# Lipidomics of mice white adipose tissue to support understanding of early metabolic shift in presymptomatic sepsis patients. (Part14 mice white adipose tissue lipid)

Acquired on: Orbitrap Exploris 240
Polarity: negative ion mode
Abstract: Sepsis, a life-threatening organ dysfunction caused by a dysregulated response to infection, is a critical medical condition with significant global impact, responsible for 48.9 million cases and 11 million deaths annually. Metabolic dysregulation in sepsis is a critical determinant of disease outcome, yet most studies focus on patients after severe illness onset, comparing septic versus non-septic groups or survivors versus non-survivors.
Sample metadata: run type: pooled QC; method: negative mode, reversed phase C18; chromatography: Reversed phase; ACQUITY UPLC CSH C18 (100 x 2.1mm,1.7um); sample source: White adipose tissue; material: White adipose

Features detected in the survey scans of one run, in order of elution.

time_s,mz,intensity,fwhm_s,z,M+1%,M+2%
487,672.100,2.1e6,8,1,67,26
487,203.082,8.9e5,16,-,-,-
487,859.184,8.8e5,11,-,-,-
488,661.110,3.9e5,10,-,-,-
488,811.128,1.3e6,8,1,73,61
488,901.179,9.9e5,10,1,89,-
488,865.593,5.5e5,7,-,-,-
488,714.146,4.8e5,6,-,-,-
488,888.106,3.8e5,3,-,-,-
489,595.123,7.0e5,13,-,-,-
489,862.183,6.7e5,10,-,-,-
489,840.182,4.9e5,6,-,-,-
490,897.187,3.6e6,11,-,-,-
490,743.209,3.0e6,10,-,-,-
490,920.082,6.3e5,6,1,62,-
490,796.598,5.0e5,8,-,-,-
490,994.174,3.9e5,5,-,-,-
490,852.573,8.2e5,15,1,52,-
490,854.590,4.1e5,8,-,-,-
490,1000.091,3.3e5,5,-,-,-
491,830.583,6.4e5,11,-,-,-
491,892.171,5.6e5,13,-,-,-
491,1045.174,3.9e5,5,-,-,-
492,898.184,3.6e6,12,1,50,26
492,960.051,1.1e6,8,1,61,49
492,930.113,8.5e5,6,1,83,-
492,958.052,7.9e5,6,1,80,-
492,970.083,5.8e5,8,1,65,-
492,879.194,3.3e6,8,1,85,66
492,790.560,2.5e6,10,1,48,18
492,570.086,1.8e6,8,1,30,-
492,810.566,1.5e6,8,1,47,13
492,860.184,5.5e5,12,-,-,-
492,982.090,3.8e5,5,-,-,-
492,844.467,3.3e5,6,-,-,-
493,1146.096,8.0e5,8,1,83,-
494,874.161,2.7e6,14,1,54,25
494,1102.052,6.3e5,7,1,94,-
494,1055.043,7.7e5,8,1,102,110
494,1101.050,4.9e5,7,-,-,-
494,1163.105,4.1e5,8,-,-,-
495,877.121,9.1e5,20,1,77,65
495,1164.105,5.9e5,8,1,80,-
495,1148.093,4.9e5,8,-,-,-
496,814.500,9.5e5,9,1,47,19
496,1145.092,6.3e5,12,-,-,-
496,597.099,5.5e5,8,1,41,-
496,757.191,1.0e6,6,1,62,46
496,445.084,9.1e5,9,1,38,23
496,596.100,8.3e5,8,-,-,-
496,1132.133,7.4e5,8,1,104,67
496,722.513,6.9e5,9,1,42,-
496,1131.133,6.2e5,8,-,-,-
496,1046.114,4.4e5,23,-,-,-
497,1085.128,1.6e6,9,1,96,99
497,595.098,1.2e6,8,-,-,-
497,820.190,7.6e5,5,-,-,-
497,967.174,6.0e5,24,1,76,85
497,883.056,5.3e5,7,-,-,-
497,1090.114,4.3e5,16,1,68,-
497,822.186,3.7e5,8,1,54,28
498,876.469,5.8e5,8,-,-,-
498,902.113,1.7e6,7,1,80,59
498,793.170,9.8e5,6,1,73,105
498,941.163,3.6e5,6,-,-,-
499,937.181,2.5e6,8,1,89,78
499,892.085,2.1e6,8,1,70,80
499,1054.152,7.1e5,20,1,50,28
499,884.053,7.0e5,7,1,69,47
499,882.056,6.0e5,7,-,-,-
499,1068.065,3.4e5,35,-,-,-
499,1005.163,3.8e5,9,1,83,-
501,1007.148,1.5e6,10,1,81,73
501,957.151,4.7e5,7,1,88,-
501,963.123,7.6e5,8,1,92,84
501,956.150,4.8e5,6,-,-,-
502,929.132,1.4e6,10,1,89,-
502,984.041,1.4e6,8,1,72,42
503,992.072,1.8e6,9,1,88,76
503,931.132,1.5e6,10,-,-,-
503,982.043,1.2e6,8,1,90,-
503,803.105,1.1e6,11,1,72,64
503,933.127,8.0e5,6,-,-,-
503,966.110,4.6e5,22,1,76,-
504,962.081,4.1e5,11,-,-,-
505,817.157,2.8e6,11,1,73,61
505,727.107,1.5e6,9,1,62,53
505,803.197,1.3e6,32,1,70,-
505,954.051,4.7e5,15,1,57,38
505,953.053,4.3e5,15,-,-,-
505,853.134,3.7e5,14,1,74,92
505,840.575,3.3e5,10,1,48,-
507,952.052,5.1e5,14,-,-,-
507,762.565,3.6e5,22,-,-,-
507,808.510,5.3e5,9,1,42,-
507,812.543,4.4e5,10,1,55,-
509,1067.119,3.4e5,9,1,84,88
510,863.162,1.3e6,8,1,79,70
510,772.528,9.9e5,12,1,52,17
510,1052.040,9.0e5,9,1,86,80
510,1097.086,8.4e5,9,1,99,88
510,1117.011,8.3e5,9,1,112,85
510,1109.978,7.7e5,18,-,-,-
510,1044.010,7.1e5,14,1,61,48
510,552.499,6.8e5,8,1,46,-
510,1042.014,6.2e5,14,1,77,-
510,615.495,5.9e5,8,1,38,-
510,936.112,5.4e5,10,1,93,55
510,1126.039,3.4e5,7,1,81,78
511,598.505,2.7e6,9,1,41,9
511,588.476,1.1e6,8,1,38,29
511,1116.011,7.3e5,10,-,-,-
511,1027.161,5.7e5,10,1,61,33
511,1026.165,5.2e5,9,-,-,-
511,1023.090,4.2e5,16,1,86,90
511,863.077,3.9e5,20,1,77,67
511,646.482,3.5e5,9,1,47,-
511,1025.161,4.0e5,9,-,-,-
511,981.115,3.4e5,20,1,79,71
512,1105.982,8.8e5,18,1,85,-
512,1110.978,4.6e5,18,-,-,-
513,1107.980,1.2e6,18,1,69,-
515,722.513,5.2e5,9,1,45,17
515,242.943,3.9e5,72,-,-,-
519,812.582,5.4e5,10,1,52,14
520,968.085,8.9e5,10,1,83,92
520,748.528,6.4e5,10,1,45,18
520,978.111,4.9e5,10,1,83,78
520,1017.039,4.3e5,11,-,-,-
520,1097.953,3.7e5,16,1,71,76
521,948.182,1.4e6,13,-,-,-
521,567.088,1.0e6,9,1,49,33
521,521.082,7.6e5,9,1,47,29
521,1008.147,6.7e5,19,1,91,50
521,802.127,5.3e5,12,-,-,-
521,937.182,5.2e5,9,1,85,81
521,960.051,5.2e5,10,1,65,50
521,958.058,4.5e5,13,1,79,-
521,1146.136,4.3e5,10,1,69,-
521,951.167,4.1e5,12,1,53,-
522,714.508,6.9e5,10,1,50,14
523,833.189,1.4e6,11,1,81,65
523,1018.038,7.3e5,11,1,72,57
523,896.188,5.2e5,12,1,87,78
523,1144.139,3.4e5,9,1,91,-
523,947.181,1.7e6,13,-,-,-
523,949.180,1.2e6,12,1,61,-
523,1026.071,1.2e6,11,1,82,94
523,869.165,1.0e6,11,1,83,103
523,801.126,7.3e5,11,-,-,-
523,1037.094,5.8e5,14,1,71,37
523,1016.038,5.3e5,10,-,-,-
523,803.126,4.3e5,11,1,49,-
523,854.061,3.7e5,14,1,52,42
523,852.063,3.3e5,14,1,73,-
524,1007.146,8.2e5,18,-,-,-
524,880.195,6.3e5,11,1,80,49
524,816.178,3.3e5,9,-,-,-
525,932.101,4.9e5,7,1,72,68
525,922.076,4.2e5,9,1,91,104
525,815.178,3.7e5,11,-,-,-
526,891.176,4.6e5,16,1,90,-
527,816.575,7.7e5,13,1,47,-
528,672.497,2.6e6,10,1,41,10
528,764.523,3.7e5,16,1,51,-
534,893.155,3.6e6,8,-,-,-
534,894.156,3.3e6,7,1,82,48
534,803.105,2.0e6,7,1,72,61
534,929.132,8.8e5,9,1,85,108
534,992.072,5.2e5,9,1,73,67
534,784.353,4.8e5,8,1,58,73
534,778.320,4.4e5,7,1,32,-
534,1123.103,4.0e5,7,1,76,57
534,1103.140,3.3e5,12,1,97,-
535,995.076,1.5e6,10,-,-,-
535,774.325,1.0e6,7,1,47,103
535,1267.028,6.4e5,11,1,120,94
535,1258.996,5.2e5,14,-,-,-
535,967.176,4.8e5,10,1,83,-
535,1255.998,4.1e5,14,1,107,-
535,703.496,3.9e5,7,1,45,-
536,1013.088,1.6e6,8,1,92,90
536,1131.133,1.1e6,8,1,110,104
536,852.470,7.2e5,10,1,50,15
536,1148.124,4.8e5,9,1,90,91
536,1199.120,4.5e5,9,1,91,98
537,790.500,1.1e6,10,1,54,14
537,1266.028,6.0e5,11,-,-,-
537,1247.103,5.5e5,10,1,106,101
537,920.457,4.4e5,10,1,53,20
537,858.487,3.4e5,10,1,58,-
538,854.591,7.9e5,10,1,49,-
538,1257.996,6.3e5,14,-,-,-
538,1259.995,4.7e5,13,1,70,-
539,203.087,4.1e5,14,-,-,-
540,202.079,1.4e6,14,1,13,-
540,1004.132,4.6e5,8,-,-,-
541,775.596,1.5e6,10,1,49,-
541,745.121,4.8e5,5,-,-,-
541,936.112,3.8e5,14,-,-,-
